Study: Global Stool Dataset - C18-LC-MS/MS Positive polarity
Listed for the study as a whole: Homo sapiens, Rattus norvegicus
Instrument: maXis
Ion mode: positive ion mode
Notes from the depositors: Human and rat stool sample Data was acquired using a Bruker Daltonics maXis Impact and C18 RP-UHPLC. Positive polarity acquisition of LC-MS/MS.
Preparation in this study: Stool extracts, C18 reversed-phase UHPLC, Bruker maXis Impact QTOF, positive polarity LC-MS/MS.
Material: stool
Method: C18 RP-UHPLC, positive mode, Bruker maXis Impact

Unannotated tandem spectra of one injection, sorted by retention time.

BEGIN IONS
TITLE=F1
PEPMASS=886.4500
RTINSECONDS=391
133.0724 100
177.0939 56
124.0678 42
102.0572 39
146.0784 33
155.0826 23
221.1157 12
168.0889 11
199.1048 9
175.0777 8
117.0789 8
134.0755 7
131.0569 7
159.0842 6
190.0998 6
178.0966 5
113.0477 5
115.0627 5
END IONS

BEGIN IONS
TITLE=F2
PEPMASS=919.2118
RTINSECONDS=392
133.0723 100
177.0936 60
124.0676 41
102.0571 34
146.0782 33
155.0824 22
221.1148 15
168.0889 13
199.1036 10
175.0777 9
117.0788 9
131.0563 8
113.0476 7
134.0748 6
190.1002 6
159.0844 5
265.1363 5
178.0968 5
END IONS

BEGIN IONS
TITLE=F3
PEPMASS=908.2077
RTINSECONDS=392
133.0722 100
177.0939 62
124.0675 39
102.0570 34
146.0783 32
155.0827 23
221.1143 19
168.0887 16
175.0775 12
199.1043 10
131.0563 10
117.0788 9
134.0744 7
190.0994 7
159.0849 6
113.0481 5
178.0965 5
265.1363 4
END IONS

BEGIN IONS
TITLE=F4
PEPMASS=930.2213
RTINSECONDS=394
133.0726 100
177.0944 59
124.0681 40
102.0572 31
146.0789 30
155.0831 21
221.1159 16
168.0896 14
199.1050 10
117.0795 9
175.0783 9
131.0567 8
190.1009 6
134.0751 6
178.0976 6
113.0488 5
265.1380 5
159.0852 4
END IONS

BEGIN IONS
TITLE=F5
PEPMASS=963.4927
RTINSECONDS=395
133.0734 100
177.0955 62
124.0687 33
102.0579 31
146.0797 28
221.1171 18
155.0841 18
168.0904 12
175.0789 10
117.0795 10
199.1055 9
131.0579 9
190.1020 7
134.0762 6
113.0494 6
265.1381 6
219.1009 5
159.0860 5
END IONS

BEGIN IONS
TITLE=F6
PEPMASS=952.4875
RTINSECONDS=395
133.0732 100
177.0949 60
124.0687 37
102.0578 34
146.0793 31
155.0842 21
168.0900 17
221.1168 16
175.0788 11
199.1057 10
117.0797 9
131.0571 8
190.1008 8
134.0766 7
265.1385 6
113.0490 6
178.0990 5
219.1005 5
END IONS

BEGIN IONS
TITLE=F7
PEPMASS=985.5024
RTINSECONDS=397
133.0729 100
177.0949 62
124.0685 36
102.0579 33
146.0797 29
155.0836 20
221.1164 18
168.0904 17
175.0791 15
199.1053 12
117.0795 9
131.0570 8
134.0764 8
265.1386 8
190.1018 8
113.0485 7
159.0865 6
219.1014 6
END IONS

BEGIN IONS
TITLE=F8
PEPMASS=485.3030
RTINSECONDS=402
133.0885 100
102.0698 61
124.0822 30
177.1138 28
146.0937 16
155.0995 11
403.2141 9
139.0545 8
233.0756 8
134.0889 8
174.0788 7
111.0756 7
126.0445 7
196.1113 7
152.0614 7
168.1058 7
175.0981 6
125.0244 6
END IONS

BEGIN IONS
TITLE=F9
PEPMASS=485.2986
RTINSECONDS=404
133.0857 100
146.0943 56
102.0674 49
124.0816 42
177.1131 42
134.0884 23
174.0698 20
447.2342 20
155.0984 20
289.1505 19
161.0675 19
100.9893 17
425.2278 15
481.2543 14
217.1552 14
168.1051 13
144.0775 13
147.0344 13
END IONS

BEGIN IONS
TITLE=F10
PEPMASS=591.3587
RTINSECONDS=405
133.0856 100
177.1117 57
124.0805 55
146.0935 40
102.0672 37
144.0775 24
155.0970 19
168.1062 16
221.1364 14
175.0914 13
152.0618 12
166.0896 12
188.1011 10
137.0613 10
138.0321 10
160.0449 9
174.0726 9
134.0890 9
END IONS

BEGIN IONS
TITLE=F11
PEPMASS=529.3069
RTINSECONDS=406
133.0820 100
102.0645 62
177.1068 58
146.0903 47
124.0781 45
152.0544 30
155.0942 25
137.0572 25
138.0286 24
240.1020 22
174.0688 22
144.0721 21
139.0481 21
147.0319 16
277.0846 16
154.0460 16
196.0809 16
233.0645 15
END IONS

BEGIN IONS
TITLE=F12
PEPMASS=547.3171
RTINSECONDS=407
133.0814 100
177.1071 50
102.0642 45
124.0774 34
144.0733 18
146.0899 17
196.0824 17
221.1329 16
166.0809 14
152.0557 13
218.0942 13
174.0690 13
139.0482 13
155.0952 12
160.0409 11
188.0962 11
262.1131 10
233.0635 9
END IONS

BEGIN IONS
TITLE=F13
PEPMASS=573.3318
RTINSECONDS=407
133.0819 100
177.1068 55
102.0646 46
124.0765 41
146.0894 27
155.0939 12
221.1341 11
111.0704 11
134.0865 11
174.0678 10
190.1148 10
175.0902 9
144.0712 8
152.0564 8
196.0806 8
166.0849 8
168.1012 7
147.0317 6
END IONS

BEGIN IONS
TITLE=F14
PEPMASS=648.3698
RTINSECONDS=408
133.0817 100
177.1069 65
124.0771 61
102.0642 59
166.0828 29
144.0716 27
146.0884 22
155.0943 19
210.1099 15
221.1306 15
168.1018 14
134.0854 14
190.1141 12
131.0643 9
117.0877 9
481.2484 9
188.0955 9
178.1116 9
END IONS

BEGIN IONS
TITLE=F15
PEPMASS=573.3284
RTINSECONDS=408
133.0817 100
177.1067 54
102.0647 52
124.0768 31
144.0730 23
146.0896 21
166.0824 17
155.0926 16
221.1329 14
138.0261 14
174.0682 11
175.0824 11
131.0632 10
152.0539 9
188.0991 9
218.0912 9
437.2178 9
111.0675 8
END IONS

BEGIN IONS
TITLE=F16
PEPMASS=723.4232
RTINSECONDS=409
133.0837 100
177.1075 53
124.0790 49
102.0654 43
144.0741 28
146.0898 27
155.0968 21
210.1105 21
166.0849 19
188.1010 15
221.1324 15
168.1030 14
208.0012 14
265.1584 13
117.0889 13
190.1130 12
196.0823 12
207.0486 12
END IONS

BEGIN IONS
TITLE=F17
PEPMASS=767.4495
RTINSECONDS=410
133.0832 100
177.1096 47
102.0664 39
221.1288 34
188.0988 33
144.0756 31
155.0978 29
124.0797 29
146.0905 25
233.0696 16
117.0888 16
507.2694 15
113.0569 15
205.1047 15
219.1238 14
265.1555 13
199.1199 13
166.0875 13
END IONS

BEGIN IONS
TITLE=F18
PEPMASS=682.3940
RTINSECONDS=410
133.0835 100
177.1083 75
124.0781 56
102.0651 46
146.0911 30
144.0729 22
155.0970 21
221.1332 19
166.0862 18
168.1044 14
134.0857 13
157.0808 10
188.0991 10
113.0577 10
232.1254 9
199.1197 9
117.0897 8
243.1181 8
END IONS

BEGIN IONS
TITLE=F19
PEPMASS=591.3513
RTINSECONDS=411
133.0838 100
102.0669 65
177.1103 44
124.0792 39
155.0985 31
146.0934 27
166.0866 18
111.0710 16
284.1390 14
137.0617 13
190.1192 13
131.0620 11
189.0422 11
144.0748 11
115.0744 11
152.0617 11
196.0818 10
188.0975 10
END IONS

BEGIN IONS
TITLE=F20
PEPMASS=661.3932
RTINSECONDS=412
133.0849 100
177.1096 53
102.0661 45
124.0796 37
146.0921 36
144.0754 17
210.1123 16
155.0986 14
166.0867 13
188.1024 13
221.1376 12
437.2339 12
168.1065 11
175.0952 11
113.0602 9
137.0617 9
117.0898 7
134.0871 7
END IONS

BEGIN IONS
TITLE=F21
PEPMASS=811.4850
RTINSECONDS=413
133.0847 100
102.0655 74
177.1104 73
124.0778 49
146.0923 43
175.0862 41
168.1049 38
188.1018 30
210.1138 30
254.1422 26
221.1379 26
218.1032 26
155.0982 25
157.0772 23
809.4542 22
276.1487 21
203.0968 20
207.0477 19
END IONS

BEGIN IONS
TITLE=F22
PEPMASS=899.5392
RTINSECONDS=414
133.0841 100
177.1110 70
146.0923 51
102.0662 50
117.0909 35
155.0950 34
124.0803 31
221.1356 27
168.1044 25
131.0692 22
138.0319 21
248.1068 20
144.0811 20
188.1052 19
160.0469 19
113.0577 18
309.1923 18
134.0859 17
END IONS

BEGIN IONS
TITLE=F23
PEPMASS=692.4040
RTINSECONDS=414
133.0839 100
177.1088 66
102.0652 60
124.0789 52
146.0903 30
144.0757 23
155.0959 19
168.1039 15
221.1335 13
117.0881 11
175.0891 11
166.0883 10
210.1123 10
113.0579 9
134.0858 9
131.0681 8
174.0668 8
232.1291 8
END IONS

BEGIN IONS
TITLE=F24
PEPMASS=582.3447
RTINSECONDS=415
133.0846 100
124.0781 80
177.1095 72
102.0664 39
155.0986 36
174.0708 35
188.1009 31
147.0344 30
146.0914 29
166.0860 27
208.0013 27
144.0738 26
221.1358 25
189.9956 24
137.0624 22
152.0622 20
161.0657 20
175.0893 19
END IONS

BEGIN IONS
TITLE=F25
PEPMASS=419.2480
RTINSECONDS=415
295.1380 100
166.0835 28
296.1421 28
130.0625 27
403.0826 24
180.0956 18
297.1435 17
385.0828 17
313.1941 14
235.1216 13
294.1327 13
243.1439 12
280.1120 12
230.0439 11
167.0880 11
385.2952 11
205.1115 10
366.1609 10
END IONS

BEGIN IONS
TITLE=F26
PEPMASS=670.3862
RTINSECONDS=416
133.0832 100
177.1089 55
124.0772 34
102.0652 32
146.0898 28
166.0868 28
144.0739 25
232.1284 18
208.0053 17
221.1329 15
168.1003 15
233.0642 14
175.0906 14
155.0945 14
137.0580 12
210.1104 12
196.0827 11
139.0468 11
END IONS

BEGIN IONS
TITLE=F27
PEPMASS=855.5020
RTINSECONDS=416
144.0724 100
133.0830 99
177.1080 86
188.0994 71
221.1304 57
155.0935 41
102.0663 40
124.0770 39
146.0914 33
168.1008 31
190.0940 31
471.2385 28
210.1103 28
683.3749 28
232.1203 25
187.0968 25
190.1187 24
265.1594 24
END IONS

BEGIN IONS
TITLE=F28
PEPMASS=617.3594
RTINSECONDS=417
133.0839 100
102.0645 64
177.1082 60
124.0774 60
144.0744 37
146.0897 37
155.0950 36
131.0615 23
174.0671 19
539.9954 19
188.0995 15
115.0741 14
219.1127 14
204.0691 14
613.3323 13
199.0935 13
218.0961 12
221.1313 12
END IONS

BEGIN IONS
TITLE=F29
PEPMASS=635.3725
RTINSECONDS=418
133.0838 100
177.1094 94
102.0656 75
124.0787 51
146.0924 40
155.0970 38
144.0741 30
188.1001 28
166.0862 21
221.1337 21
168.1045 17
178.1137 17
251.0752 17
117.0875 14
277.0899 14
134.0861 13
175.0946 12
199.1232 12
END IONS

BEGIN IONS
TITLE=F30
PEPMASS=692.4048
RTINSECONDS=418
133.0838 100
177.1085 43
124.0786 39
144.0732 39
102.0666 28
221.1322 23
166.0872 23
168.1044 22
210.1113 22
146.0899 19
146.0659 16
188.0996 16
199.1240 15
233.0646 13
265.1548 12
155.0970 11
569.3004 11
115.0723 11
END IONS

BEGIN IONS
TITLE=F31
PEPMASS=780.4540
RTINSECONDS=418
133.0822 100
177.1078 96
124.0780 68
144.0737 60
146.0900 55
188.0989 52
102.0650 44
221.1325 39
166.0871 33
175.0868 31
210.1152 30
155.0973 29
254.1358 23
178.1111 22
265.1493 21
227.1026 18
168.1000 18
159.1026 17
END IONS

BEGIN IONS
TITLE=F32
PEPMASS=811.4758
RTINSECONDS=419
133.0838 100
177.1078 92
102.0662 84
166.0877 71
188.0998 56
210.1152 38
168.1026 38
146.0895 37
144.0762 37
218.0979 36
124.0780 30
196.0774 30
199.1213 27
137.0634 27
221.1356 27
160.0420 25
240.1071 25
201.1040 25
END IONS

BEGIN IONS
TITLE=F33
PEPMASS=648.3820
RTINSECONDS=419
133.0832 100
124.0791 56
177.1089 40
102.0665 39
146.0912 33
144.0753 29
166.0870 27
168.1044 17
155.0961 17
196.0804 14
190.1126 12
232.1265 11
115.0760 11
182.0536 11
188.0973 10
210.1113 9
221.1326 9
160.0452 8
END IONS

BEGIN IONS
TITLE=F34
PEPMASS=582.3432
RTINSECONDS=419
133.0838 100
177.1086 96
124.0784 63
146.0910 59
102.0663 48
137.0601 29
174.0704 25
221.1306 23
147.0357 23
196.0826 22
166.0854 21
188.1019 21
155.0954 20
265.1639 17
218.0950 17
131.0603 17
144.0753 16
152.0547 15
END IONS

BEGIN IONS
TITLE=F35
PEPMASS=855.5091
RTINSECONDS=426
133.0870 100
177.1108 73
124.0798 58
168.1048 42
146.0929 42
144.0782 39
221.1364 34
102.0673 27
199.1259 26
210.1163 26
175.0940 24
267.1231 17
193.1040 17
240.2347 17
178.1098 16
179.0716 16
245.1414 16
568.1543 16
END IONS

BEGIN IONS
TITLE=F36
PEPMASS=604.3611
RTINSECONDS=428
133.0842 100
102.0675 83
177.1111 60
124.0795 40
146.0929 27
221.1384 26
144.0763 21
196.0866 18
131.0663 17
155.0980 16
168.1046 15
160.0401 15
115.0732 15
210.1147 14
199.1209 14
233.0740 13
134.0874 10
271.1330 10
END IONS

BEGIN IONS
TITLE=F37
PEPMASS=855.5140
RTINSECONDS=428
133.0844 100
177.1120 27
155.0959 25
124.0800 24
146.0925 21
144.0749 21
168.1076 17
221.1340 15
233.0792 12
166.0925 12
113.0629 12
102.0660 11
254.1408 11
375.1956 10
188.1041 10
175.0945 10
178.1097 9
182.0610 9
END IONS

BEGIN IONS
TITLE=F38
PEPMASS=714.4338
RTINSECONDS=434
133.0862 100
177.1131 64
146.0948 61
124.0821 46
102.0682 46
144.0768 33
221.1408 23
166.0907 23
168.1082 20
117.0922 19
155.0975 17
188.1033 15
190.1209 13
232.1305 12
317.1586 12
393.2049 12
199.1254 12
287.1516 11
END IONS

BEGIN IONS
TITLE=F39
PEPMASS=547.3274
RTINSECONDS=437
133.0838 100
102.0678 48
528.1029 43
492.0730 35
124.0793 28
510.0897 27
177.1117 26
146.0916 20
277.0934 20
166.0878 17
219.1016 16
111.0738 15
152.0548 15
148.0558 15
144.0756 14
435.2023 14
437.2341 14
174.0732 13
END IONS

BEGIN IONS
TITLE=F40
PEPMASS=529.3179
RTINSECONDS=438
133.0852 100
102.0660 73
177.1116 65
154.0482 51
124.0770 44
174.0719 32
146.0921 31
357.2713 30
510.3191 30
145.0575 27
511.3106 27
138.0318 26
215.1781 25
529.3250 24
136.0384 23
137.0638 23
251.0729 22
303.1463 21
END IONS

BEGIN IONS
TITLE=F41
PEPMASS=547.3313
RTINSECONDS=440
133.0849 100
177.1113 82
102.0664 62
146.0914 59
510.0877 58
528.1042 57
124.0819 40
511.0928 34
529.1088 32
137.0631 26
331.0684 24
492.0835 22
175.0792 22
160.0458 21
168.1075 20
262.1175 20
174.0764 20
166.0903 20
END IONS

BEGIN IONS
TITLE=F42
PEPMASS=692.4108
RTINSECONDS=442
133.0850 100
177.1104 92
124.0791 83
102.0669 63
146.0927 54
166.0876 27
155.0971 26
221.1362 26
144.0768 22
168.1056 22
190.1152 18
134.0853 16
111.0719 15
113.0569 14
188.1052 13
174.0646 12
131.0665 12
137.0618 11
END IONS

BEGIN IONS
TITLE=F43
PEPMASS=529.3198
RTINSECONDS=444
177.1108 100
102.0671 51
133.0820 43
357.2764 34
174.0747 33
131.0620 30
130.0473 26
152.0564 25
119.0861 25
510.3139 25
358.2757 24
135.1132 23
154.0507 23
121.0988 22
149.1310 22
321.2401 22
435.1892 21
323.2266 21
END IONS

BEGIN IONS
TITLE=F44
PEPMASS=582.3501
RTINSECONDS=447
133.0851 100
177.1118 40
447.2436 29
102.0667 28
137.0606 28
144.0736 28
124.0801 27
461.0697 25
146.0923 25
276.0437 24
221.1378 23
569.3223 22
466.2444 21
175.0846 19
233.0666 19
199.1677 18
281.2231 18
582.3548 18
END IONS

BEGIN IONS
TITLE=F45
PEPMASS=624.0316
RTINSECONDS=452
622.0287 100
540.0054 10
558.0135 6
624.0324 5
477.9869 5
393.9694 4
475.9890 4
455.9906 4
413.9761 4
133.0847 4
177.1116 3
331.9518 3
415.9715 2
289.9409 2
541.0026 2
END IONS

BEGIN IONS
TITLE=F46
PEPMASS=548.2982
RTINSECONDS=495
548.3041 100
124.0752 25
510.0925 21
102.0678 19
530.2872 18
511.0921 18
177.1126 17
528.1015 17
482.0952 15
130.0438 13
529.1119 13
494.0264 13
530.0951 12
492.0768 12
451.2551 12
308.1460 11
144.0714 11
152.0674 10
END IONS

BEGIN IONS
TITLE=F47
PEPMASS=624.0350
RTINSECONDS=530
622.0290 100
540.0034 15
477.9901 8
558.0196 8
475.9888 6
455.9854 5
393.9655 4
331.9521 3
415.9685 3
351.9579 3
290.9239 3
457.9936 3
413.9744 2
133.0838 2
269.9383 2
371.9736 2
END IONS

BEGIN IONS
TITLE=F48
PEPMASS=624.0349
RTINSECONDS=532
622.0270 100
540.0060 16
477.9868 6
558.0164 5
413.9753 4
624.0296 4
455.9855 3
393.9704 3
415.9685 3
331.9548 2
475.9895 2
541.0069 2
177.1085 2
END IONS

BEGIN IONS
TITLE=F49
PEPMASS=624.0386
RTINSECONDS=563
622.0284 100
540.0063 22
558.0189 7
477.9896 5
541.0043 5
455.9875 4
393.9686 4
413.9742 4
475.9990 4
457.9859 3
624.0309 3
289.9353 2
269.9374 2
415.9698 2
331.9557 2
373.9590 2
END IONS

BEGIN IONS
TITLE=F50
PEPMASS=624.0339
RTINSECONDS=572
622.0295 100
540.0040 18
475.9938 5
558.0182 5
477.9916 5
624.0328 4
413.9786 4
393.9684 4
455.9847 3
331.9527 3
289.9435 3
415.9663 3
457.9839 3
333.9468 2
541.0105 2
133.0880 2
END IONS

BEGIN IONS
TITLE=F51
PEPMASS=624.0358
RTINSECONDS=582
622.0287 100
540.0036 16
477.9901 7
475.9857 5
558.0134 4
455.9919 4
624.0336 4
393.9686 4
415.9682 3
413.9726 3
541.0021 3
290.9263 3
125.9902 3
373.9648 2
331.9545 2
168.1035 2
267.9392 2
478.9744 2
END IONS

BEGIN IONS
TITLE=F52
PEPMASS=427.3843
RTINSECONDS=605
324.3236 100
325.3274 17
353.2173 16
147.1135 13
149.0956 11
339.2169 11
205.1158 8
93.0851 8
168.0583 8
326.2435 8
342.2799 8
151.9980 8
229.0938 8
341.2400 8
127.1108 7
179.9903 7
291.1958 7
150.1050 7
END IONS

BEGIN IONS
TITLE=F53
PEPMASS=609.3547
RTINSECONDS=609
609.3543 100
548.2344 40
177.1142 37
549.2434 30
144.0794 21
133.1051 19
493.2638 19
102.0647 18
211.1288 18
357.1965 18
168.1072 18
311.1032 18
146.0891 17
123.1154 17
307.2481 17
313.2104 17
307.2202 17
375.1883 17
END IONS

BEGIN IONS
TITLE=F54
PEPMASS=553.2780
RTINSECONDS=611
553.2771 100
551.3513 31
533.2943 21
515.2831 18
177.1117 16
180.0683 16
516.2925 14
539.3098 14
133.0887 14
535.2830 13
144.0785 12
152.0597 12
148.0446 11
166.0862 11
218.0949 11
163.1452 11
260.1078 11
534.2818 11
END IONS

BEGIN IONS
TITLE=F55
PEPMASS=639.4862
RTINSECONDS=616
357.2316 100
339.2195 79
375.2409 45
321.2065 36
358.2308 27
639.4884 26
340.2241 16
376.2423 11
341.2242 9
355.2036 6
124.0797 6
359.2375 6
375.3116 6
341.1939 5
377.2496 5
323.2594 5
102.0662 4
357.2871 4
END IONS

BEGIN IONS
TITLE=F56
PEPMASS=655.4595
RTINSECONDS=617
355.1930 100
337.1825 78
356.1953 29
338.1859 21
655.4564 9
353.1927 8
373.2023 8
336.1774 8
335.1736 7
354.1965 7
339.1846 6
357.1947 5
299.1185 3
271.0831 2
374.2058 2
END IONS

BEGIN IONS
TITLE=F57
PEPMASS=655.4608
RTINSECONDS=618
355.1927 100
337.1820 75
356.1951 21
338.1850 14
339.1836 9
335.1734 9
353.1952 8
373.2024 7
655.4550 7
357.1961 6
371.1933 5
354.1901 5
336.1776 4
185.0124 3
271.0827 3
637.4390 3
261.2270 3
177.1116 3
END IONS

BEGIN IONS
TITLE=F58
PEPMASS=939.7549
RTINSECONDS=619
639.4879 100
640.4905 41
357.2318 41
339.2200 21
375.2422 20
358.2359 11
641.4937 9
340.2230 8
376.2480 5
637.4762 4
642.4752 2
321.2082 2
END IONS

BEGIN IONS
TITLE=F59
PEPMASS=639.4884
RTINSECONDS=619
357.2305 100
339.2205 68
375.2420 29
358.2331 21
639.4880 19
340.2253 18
321.2097 16
355.1874 9
144.0758 7
376.2495 7
343.2226 7
347.1693 5
377.2448 5
322.2078 5
345.2257 5
177.1104 5
324.2094 4
361.2184 4
END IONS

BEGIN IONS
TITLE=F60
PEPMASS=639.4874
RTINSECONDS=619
357.2318 100
339.2195 92
321.2098 30
639.4852 29
358.2329 25
375.2421 20
340.2275 13
359.2354 11
341.2043 11
166.0902 8
376.2455 8
322.2181 8
337.1869 7
323.2121 7
221.1250 7
133.0869 7
210.1192 6
336.1229 6
END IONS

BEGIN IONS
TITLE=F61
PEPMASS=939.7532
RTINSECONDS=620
639.4880 100
640.4908 46
357.2306 40
339.2181 22
375.2407 18
358.2348 13
641.4887 9
376.2417 6
340.2235 5
637.4666 4
638.4758 2
343.2180 2
359.2347 2
END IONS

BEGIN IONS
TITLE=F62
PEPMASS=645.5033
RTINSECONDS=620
345.2382 100
346.2385 31
343.2202 20
102.0653 10
166.0836 9
144.0759 9
133.0841 9
210.1209 9
177.1155 8
211.0407 7
307.0690 7
345.3015 7
344.2255 6
357.2393 6
347.2557 6
297.1055 6
437.2290 6
146.0828 6
END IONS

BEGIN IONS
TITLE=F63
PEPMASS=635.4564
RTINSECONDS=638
355.2138 100
373.2260 60
337.2052 37
321.2420 24
635.4575 20
374.2278 16
338.2080 15
356.2195 15
144.0723 12
335.1251 11
133.0851 10
359.2528 10
336.1241 10
357.2186 8
327.2274 7
355.2912 7
168.1030 7
633.3329 7
END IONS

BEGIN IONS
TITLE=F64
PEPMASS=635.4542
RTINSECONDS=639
355.2142 100
373.2238 71
337.2027 61
635.4568 48
356.2140 30
133.0843 25
321.2409 24
188.1046 18
371.1782 18
338.2155 17
339.1951 16
335.1287 16
177.1123 16
438.2674 15
213.0256 15
613.3337 15
144.0741 15
181.9079 15
END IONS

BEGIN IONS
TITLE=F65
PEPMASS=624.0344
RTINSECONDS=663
622.0290 100
540.0040 16
558.0178 6
477.9873 6
393.9662 4
289.9461 4
475.9906 4
415.9683 4
413.9743 3
624.0343 3
144.0751 3
331.9543 3
455.9873 3
311.9449 3
541.0076 3
457.9824 2
END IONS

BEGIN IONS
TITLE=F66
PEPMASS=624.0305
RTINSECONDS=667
622.0294 100
540.0054 13
477.9853 8
558.0142 7
455.9927 7
393.9736 6
624.0294 5
541.0096 5
351.9568 4
289.9409 3
413.9744 3
475.9945 2
331.9557 2
269.9338 2
186.9609 2
457.9851 2
228.9774 2
END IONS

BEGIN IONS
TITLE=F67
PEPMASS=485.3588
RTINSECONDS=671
485.3603 100
369.1372 17
247.2111 15
321.2781 15
482.3803 15
482.8161 15
185.0635 13
187.1407 13
225.1194 13
107.0803 12
203.1142 12
362.6507 12
359.6777 12
264.7219 11
427.3297 11
423.0792 11
281.1628 11
369.1907 11
END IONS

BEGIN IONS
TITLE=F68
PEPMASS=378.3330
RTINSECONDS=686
136.0388 100
378.3356 27
108.0474 17
360.2527 13
154.0503 12
304.1977 10
139.0295 10
189.0141 10
167.9609 9
361.2526 9
179.1464 9
153.1280 9
147.1205 8
370.9422 8
143.0020 8
168.0099 8
169.0369 8
64.9517 8
END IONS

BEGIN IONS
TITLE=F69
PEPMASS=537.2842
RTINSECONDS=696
537.2853 100
509.2915 31
510.2944 17
511.2910 8
522.2637 7
437.2707 7
449.2329 7
508.2465 6
407.2119 5
422.2393 4
438.2705 4
523.2662 4
267.1502 4
463.2341 4
450.2796 4
464.2542 3
435.2442 3
521.2622 3
END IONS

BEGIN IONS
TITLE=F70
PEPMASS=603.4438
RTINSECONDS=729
603.4466 100
133.0827 22
166.0858 22
144.0758 19
556.1453 12
140.0673 11
207.7781 11
152.0034 11
190.1248 11
301.1322 11
159.1191 10
504.3511 10
139.1093 10
132.0506 10
115.0756 9
157.0987 9
161.1255 9
254.1449 9
END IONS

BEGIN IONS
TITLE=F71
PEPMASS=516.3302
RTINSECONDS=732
160.0383 100
178.0489 56
238.0701 49
134.0598 37
132.0433 18
196.0573 14
161.0431 8
239.0729 7
144.0548 6
104.0509 5
179.0536 5
116.0497 3
109.1015 3
153.0408 2
162.0443 2
133.0433 2
220.0583 2
END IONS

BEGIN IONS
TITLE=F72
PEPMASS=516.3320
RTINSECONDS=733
160.0389 100
178.0495 53
238.0707 53
134.0592 40
196.0599 14
239.0732 9
161.0422 8
132.0439 8
179.0517 6
144.0554 6
104.0488 4
220.0605 3
135.0628 2
116.0498 2
240.0716 2
END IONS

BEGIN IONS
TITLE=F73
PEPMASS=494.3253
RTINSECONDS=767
494.3249 100
136.0393 59
154.0481 34
135.1157 31
149.1311 29
236.0900 24
191.1404 24
218.0858 22
323.2715 22
250.1095 20
476.3213 19
324.2674 19
189.1624 18
147.1189 18
161.1364 17
133.0963 17
177.1245 17
215.1806 17
END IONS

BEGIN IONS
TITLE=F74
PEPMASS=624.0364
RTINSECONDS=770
622.0300 100
540.0066 16
477.9868 8
455.9808 6
475.9924 5
558.0216 4
289.9434 4
457.9769 4
541.0109 3
624.0331 3
393.9723 3
125.9928 3
413.9735 3
331.9534 2
351.9585 2
333.9570 2
311.9508 2
269.9363 2
END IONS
